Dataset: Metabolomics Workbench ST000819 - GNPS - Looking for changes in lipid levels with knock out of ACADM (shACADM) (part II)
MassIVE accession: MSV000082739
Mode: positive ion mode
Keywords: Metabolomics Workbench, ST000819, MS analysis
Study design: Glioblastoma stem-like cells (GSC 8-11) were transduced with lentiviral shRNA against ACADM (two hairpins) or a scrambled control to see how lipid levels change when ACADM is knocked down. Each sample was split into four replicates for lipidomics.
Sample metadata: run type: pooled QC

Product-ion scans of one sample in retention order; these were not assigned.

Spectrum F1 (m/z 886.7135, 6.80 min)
> 184.073 12
> 786.598 100
> 787.601 23
> 788.606 3

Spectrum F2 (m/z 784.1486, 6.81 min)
> 125.001 4
> 184.073 100
> 185.077 10
> 765.636 2
> 781.548 4

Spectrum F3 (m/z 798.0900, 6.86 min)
> 125.000 3
> 184.073 78
> 185.075 9
> 502.340 3
> 603.525 3
> 604.529 3
> 625.518 8
> 626.518 5
> 749.507 6
> 750.510 8
> 786.597 100
> 787.602 84
> 788.610 3
> 798.092 48

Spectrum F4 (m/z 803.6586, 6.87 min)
> 184.073 24
> 185.077 1
> 465.346 1
> 743.574 1
> 744.588 2
> 745.591 33
> 785.651 1
> 786.597 1
> 796.590 1
> 803.657 100

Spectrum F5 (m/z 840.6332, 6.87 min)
> 184.072 11
> 185.076 2
> 186.076 1
> 655.563 3
> 781.512 3
> 782.595 17
> 784.587 1
> 796.621 1
> 808.573 1
> 840.632 100

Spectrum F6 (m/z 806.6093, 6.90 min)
> 184.073 73
> 623.524 3
> 665.513 3
> 665.557 6
> 747.497 4
> 747.521 3
> 747.601 5
> 747.626 8
> 748.607 100
> 763.464 7

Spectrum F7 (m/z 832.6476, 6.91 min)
> 184.073 13
> 604.537 3
> 649.515 4
> 745.584 7
> 773.510 5
> 774.599 100

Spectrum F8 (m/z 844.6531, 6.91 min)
> 184.073 12
> 786.598 100

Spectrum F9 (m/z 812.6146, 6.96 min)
> 86.098 1
> 125.000 2
> 184.071 16
> 184.856 1
> 184.960 1
> 185.066 1
> 185.167 1
> 524.369 2
> 528.341 1
> 810.010 4
> 812.609 100

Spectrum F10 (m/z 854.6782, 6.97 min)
> 184.073 11
> 796.617 100

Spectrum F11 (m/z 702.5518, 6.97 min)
> 184.071 7
> 263.229 2
> 279.268 1
> 313.271 10
> 339.290 21
> 364.261 9
> 390.277 10
> 561.527 8
> 561.539 3
> 684.544 2
> 702.545 100

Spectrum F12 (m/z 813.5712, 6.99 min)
> 125.001 7
> 184.073 100
> 185.076 43
> 525.374 3
> 811.013 15

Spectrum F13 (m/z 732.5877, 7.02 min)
> 184.073 15
> 591.534 43
> 732.580 100

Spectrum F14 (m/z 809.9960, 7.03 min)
> 184.073 100
> 185.075 5
> 601.512 4
> 652.532 5
> 726.504 5
> 748.532 3
> 750.516 5
> 759.633 10
> 760.640 5
> 762.594 8
> 763.603 7
> 775.533 4
> 776.519 2
> 781.601 4
> 783.634 2
> 784.579 27
> 784.626 2
> 785.578 17
> 791.625 7

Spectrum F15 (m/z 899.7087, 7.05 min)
> 184.073 11
> 812.612 100
> 817.580 5
> 841.633 6

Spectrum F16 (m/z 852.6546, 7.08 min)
> 184.073 14
> 765.598 2
> 794.605 100
> 852.646 69

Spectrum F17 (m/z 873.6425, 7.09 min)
> 184.073 11
> 185.078 1
> 690.558 1
> 772.618 2
> 773.642 1
> 786.634 12
> 800.611 1
> 807.645 1
> 814.543 1
> 814.615 1
> 815.624 5
> 873.654 100

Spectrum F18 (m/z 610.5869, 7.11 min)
> 59.063 16
> 264.269 1
> 311.259 1
> 312.262 2
> 313.263 1
> 337.273 1
> 338.276 2
> 339.283 1
> 369.350 1
> 534.527 3
> 552.537 1
> 573.483 1
> 575.494 27
> 593.503 3
> 610.586 100

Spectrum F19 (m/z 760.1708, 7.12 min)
> 125.000 3
> 184.073 100
> 185.075 6
> 741.627 2

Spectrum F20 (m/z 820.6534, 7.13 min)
> 184.073 37
> 761.532 6
> 762.598 100

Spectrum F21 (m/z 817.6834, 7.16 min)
> 184.073 100
> 185.077 7
> 186.080 4
> 465.341 17
> 634.599 5
> 758.587 7
> 758.615 6
> 759.541 6
> 759.633 93
> 788.096 5
> 788.604 4
> 799.663 9
> 810.590 4
> 811.590 11
> 812.627 8

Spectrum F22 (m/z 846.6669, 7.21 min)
> 184.073 14
> 788.613 100

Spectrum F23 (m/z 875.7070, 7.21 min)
> 184.073 11
> 788.612 100
> 817.633 3

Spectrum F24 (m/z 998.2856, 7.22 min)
> 221.083 1
> 223.064 1
> 267.000 2
> 281.051 4
> 297.087 1
> 341.019 5
> 355.070 15
> 369.119 1
> 371.101 15
> 415.031 1
> 429.091 11
> 445.117 11
> 503.104 8
> 519.137 2
> 810.599 1
> 947.213 2
> 963.243 8
> 981.651 1
> 998.281 100

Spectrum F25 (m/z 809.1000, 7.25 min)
> 184.072 22
> 580.541 7
> 624.570 27
> 625.572 71
> 626.575 5
> 627.513 5
> 724.551 5
> 748.562 34
> 749.562 100
> 750.560 12
> 751.517 14
> 751.554 3
> 774.583 4
> 781.637 3
> 783.593 3
> 783.620 9
> 783.646 5
> 784.578 4
> 784.640 19
> 785.654 7
> 806.547 3
> 809.110 36

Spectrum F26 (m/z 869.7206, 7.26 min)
> 184.073 15
> 811.667 100
> 813.614 2
> 869.712 28

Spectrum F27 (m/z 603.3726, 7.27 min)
> 88.114 70
> 184.070 14
> 369.342 77
> 370.351 10
> 550.624 100
> 585.449 39

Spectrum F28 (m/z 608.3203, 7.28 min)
> 243.210 4
> 261.221 6
> 280.118 3
> 281.120 2
> 311.258 4
> 313.274 27
> 335.257 11
> 337.275 4
> 573.487 100
> 591.497 20
> 608.323 58

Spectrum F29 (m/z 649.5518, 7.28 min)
> 59.064 19
> 88.112 4
> 263.236 1
> 370.350 1
> 562.393 4
> 614.513 2
> 614.534 2
> 631.578 2
> 631.615 3
> 649.545 100

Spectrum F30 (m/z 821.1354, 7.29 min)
> 184.074 100
> 185.084 7
> 624.548 6
> 631.548 6
> 631.572 6
> 637.560 6
> 748.547 13
> 749.537 7
> 761.519 9
> 761.542 49
> 762.579 17
> 762.609 44
> 762.662 22
> 763.585 7
> 774.579 10
> 774.600 10
> 775.534 9
> 795.623 14
> 807.641 87
> 808.608 18
> 808.654 26
> 821.143 54

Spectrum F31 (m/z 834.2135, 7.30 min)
> 184.073 6
> 223.062 2
> 266.997 2
> 281.050 5
> 297.081 2
> 341.018 4
> 355.069 18
> 371.101 20
> 429.087 6
> 445.121 8
> 447.100 1
> 503.105 1
> 606.563 1
> 650.584 9
> 651.586 13
> 774.573 9
> 775.578 20
> 776.621 3
> 834.216 100

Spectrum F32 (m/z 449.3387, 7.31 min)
> 59.064 61
> 59.087 2
> 162.947 2
> 250.253 2
> 414.295 3
> 419.307 25
> 419.811 1
> 449.335 100

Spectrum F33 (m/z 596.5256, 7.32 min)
> 263.240 2
> 299.259 11
> 337.274 8
> 561.484 100
> 579.508 4
> 596.523 26

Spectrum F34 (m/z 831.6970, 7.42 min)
> 184.074 23
> 773.648 51
> 813.682 1
> 831.690 100

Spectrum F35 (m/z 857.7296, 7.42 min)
> 184.074 15
> 797.642 3
> 799.665 100

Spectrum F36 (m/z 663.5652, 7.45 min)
> 59.063 9
> 338.275 3
> 339.286 3
> 369.347 2
> 383.335 2
> 385.333 2
> 429.369 2
> 439.217 3
> 495.243 2
> 495.266 17
> 495.297 2
> 551.329 42
> 556.269 2
> 607.388 46
> 627.523 2
> 627.633 2
> 628.512 5
> 628.538 18
> 645.600 2
> 646.516 3
> 646.540 14
> 663.559 100

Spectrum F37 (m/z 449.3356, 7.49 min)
> 59.064 62
> 162.944 6
> 184.075 2
> 222.022 3
> 262.256 5
> 404.309 3
> 410.299 11
> 410.316 3
> 419.310 60
> 449.338 100

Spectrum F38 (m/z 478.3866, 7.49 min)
> 88.113 100
> 327.228 2
> 476.876 2
> 478.386 84

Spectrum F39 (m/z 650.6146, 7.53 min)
> 59.062 12
> 88.111 3
> 262.251 5
> 355.271 3
> 379.280 1
> 463.376 4
> 489.384 1
> 563.413 2
> 574.579 8
> 614.520 4
> 614.581 3
> 615.530 13
> 615.575 3
> 632.599 2
> 632.620 6
> 633.510 6
> 633.563 1
> 633.611 2
> 650.622 100

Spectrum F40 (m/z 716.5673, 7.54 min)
> 161.129 4
> 175.148 4
> 259.244 4
> 295.229 5
> 356.980 7
> 369.352 100
> 369.379 3
> 370.357 4
> 425.328 5
> 495.265 24
> 541.444 9
> 551.329 11
> 575.505 22
> 581.495 7
> 601.510 6
> 607.379 10
> 607.417 10
> 609.237 14
> 615.490 31
> 627.281 3
> 656.469 4
> 658.597 14

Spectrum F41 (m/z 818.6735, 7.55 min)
> 184.073 36
> 186.079 5
> 187.081 3
> 575.493 3
> 601.442 2
> 603.525 5
> 633.576 11
> 638.615 2
> 656.616 10
> 731.587 4
> 759.540 14
> 759.601 5
> 760.578 100
> 783.610 4
> 800.670 2
> 801.639 3
> 801.683 4
> 813.693 7
> 814.682 5
> 815.688 2

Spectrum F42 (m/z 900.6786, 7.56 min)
> 184.073 13
> 813.681 62
> 842.629 2
> 842.664 3
> 865.658 1
> 900.678 100

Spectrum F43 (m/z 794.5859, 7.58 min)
> 132.110 2
> 132.138 26
> 184.074 12
> 586.576 4
> 587.590 1
> 605.625 2
> 611.598 5
> 611.620 1
> 653.543 1
> 653.587 4
> 734.581 2
> 735.593 7
> 735.615 7
> 735.643 1
> 777.600 2
> 787.635 1
> 787.663 10
> 794.598 100

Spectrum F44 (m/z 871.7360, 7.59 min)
> 184.073 14
> 813.680 100
> 871.735 19

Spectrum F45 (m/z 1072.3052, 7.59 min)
> 221.083 1
> 223.064 1
> 266.999 1
> 281.050 4
> 295.104 1
> 297.083 1
> 341.018 4
> 355.070 14
> 371.101 14
> 415.038 1
> 429.088 9
> 445.119 10
> 503.106 5
> 519.139 2
> 577.141 1
> 593.155 1
> 1021.220 1
> 1037.262 12
> 1072.303 100

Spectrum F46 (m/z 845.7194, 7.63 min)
> 184.073 15
> 787.666 100
> 845.718 18

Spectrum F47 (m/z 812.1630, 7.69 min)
> 184.073 85
> 626.578 9
> 626.598 5
> 627.588 12
> 628.589 34
> 629.600 7
> 652.594 14
> 653.612 6
> 750.571 23
> 751.583 26
> 752.582 57
> 753.544 7
> 753.604 8
> 776.594 17
> 777.603 18
> 787.667 64
> 788.676 64
> 809.065 5
> 809.647 100
> 810.606 5
> 810.653 90
> 812.161 85

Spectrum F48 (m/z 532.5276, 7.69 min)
> 55.023 3
> 89.061 3
> 115.021 4
> 133.085 4
> 143.016 27
> 151.096 28
> 161.027 3
> 329.215 32
> 333.302 7
> 515.288 4
> 515.414 100
> 532.530 64

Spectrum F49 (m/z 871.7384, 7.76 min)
> 184.073 14
> 813.679 100
> 871.732 17

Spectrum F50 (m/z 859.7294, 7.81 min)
> 184.073 14
> 801.680 100
> 859.734 17

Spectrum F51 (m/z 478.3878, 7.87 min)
> 88.113 100
> 427.798 7
> 461.290 8
> 478.390 77

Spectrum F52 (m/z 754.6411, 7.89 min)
> 59.065 12
> 147.114 2
> 175.142 6
> 243.198 4
> 351.228 2
> 369.353 100
> 377.248 4
> 439.376 10
> 467.395 6
> 519.445 3
> 592.506 3
> 613.570 5
> 634.478 30
> 639.559 5
> 694.501 44
> 696.599 13
> 719.547 5
> 736.714 4
> 737.560 3
> 737.634 16

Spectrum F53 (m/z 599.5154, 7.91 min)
> 59.064 12
> 59.085 1
> 231.097 5
> 313.277 3
> 314.279 3
> 326.274 1
> 564.499 4
> 564.521 2
> 564.541 2
> 581.526 1
> 582.532 1
> 599.514 100

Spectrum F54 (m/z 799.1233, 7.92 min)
> 184.075 20
> 391.275 15
> 465.357 48
> 493.388 49
> 739.556 20
> 739.584 100
> 740.569 40

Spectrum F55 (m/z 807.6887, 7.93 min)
> 184.073 2
> 360.260 1
> 387.287 1
> 388.292 1
> 420.326 1
> 421.330 1
> 448.356 1
> 507.371 1
> 508.358 1
> 578.533 1
> 617.510 1
> 618.498 1
> 624.626 3
> 666.588 1
> 748.484 1
> 748.615 11
> 772.628 1
> 772.670 1
> 789.707 1
> 801.679 1
> 807.679 100

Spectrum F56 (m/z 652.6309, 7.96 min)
> 59.063 15
> 263.235 4
> 337.273 2
> 353.266 2
> 355.283 39
> 355.324 2
> 379.284 24
> 381.295 3
> 407.319 6
> 409.337 3
> 435.347 11
> 519.446 7
> 547.455 2
> 547.476 8
> 575.501 14
> 576.569 3
> 603.536 2
> 617.544 10
> 617.591 3
> 634.607 2
> 635.589 2
> 652.632 100

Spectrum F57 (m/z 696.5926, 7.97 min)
> 100.111 1
> 102.128 1
> 135.118 1
> 147.119 1
> 161.130 1
> 203.178 1
> 293.210 1
> 311.225 3
> 321.207 2
> 367.333 1
> 369.351 32
> 397.298 2
> 577.524 2
> 580.526 1
> 581.540 16
> 633.474 2
> 660.622 2
> 661.556 6
> 678.626 1
> 679.555 2
> 679.584 1
> 696.588 100

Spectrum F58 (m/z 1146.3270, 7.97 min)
> 221.084 1
> 223.065 1
> 266.999 1
> 281.051 4
> 295.102 1
> 297.081 1
> 341.018 4
> 355.071 15
> 371.102 16
> 415.037 1
> 429.089 14
> 445.120 12
> 503.106 6
> 519.136 2
> 577.127 1
> 651.145 1
> 741.189 1
> 873.199 1
> 889.228 1
> 1095.253 2
> 1111.288 15
> 1146.322 100

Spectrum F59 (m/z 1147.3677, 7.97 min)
> 221.084 6
> 266.999 5
> 281.051 18
> 282.052 7
> 341.018 17
> 342.018 7
> 355.070 62
> 356.071 30
> 371.101 62
> 372.102 33
> 429.090 52
> 430.090 33
> 445.119 45
> 446.120 31
> 503.105 19
> 504.109 14
> 519.138 8
> 520.140 7
> 577.127 4
> 578.124 4
> 1096.258 8
> 1112.284 100

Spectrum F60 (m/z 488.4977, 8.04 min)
> 57.076 2
> 89.061 9
> 107.072 32
> 165.098 3
> 177.107 2
> 275.260 7
> 277.207 1
> 289.276 14
> 303.294 3
> 359.214 3
> 419.325 2
> 428.334 8
> 430.375 8
> 453.327 2
> 453.363 6
> 453.397 6
> 471.276 1
> 471.329 11
> 471.469 9
> 471.485 10
> 486.804 2
> 488.502 100

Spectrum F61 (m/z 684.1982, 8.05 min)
> 147.065 1
> 207.031 2
> 221.084 4
> 267.001 1
> 281.052 2
> 295.106 1
> 341.018 12
> 355.070 8
> 400.987 2
> 429.091 20
> 474.999 1
> 489.056 1
> 684.199 100

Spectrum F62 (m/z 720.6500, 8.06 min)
> 59.066 2
> 100.113 14
> 184.070 1
> 299.201 1
> 313.144 1
> 317.212 3
> 321.214 2
> 322.216 3
> 335.220 2
> 369.352 23
> 535.430 1
> 579.535 14
> 603.590 6
> 605.550 1
> 621.601 3
> 629.608 3
> 647.607 1
> 660.494 8
> 685.555 7
> 702.587 1
> 703.564 6
> 720.644 100

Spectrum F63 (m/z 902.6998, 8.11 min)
> 184.073 10
> 573.486 1
> 587.465 1
> 613.479 1
> 743.581 1
> 815.696 27
> 843.614 2
> 844.677 3
> 849.692 1
> 867.704 2
> 902.696 100
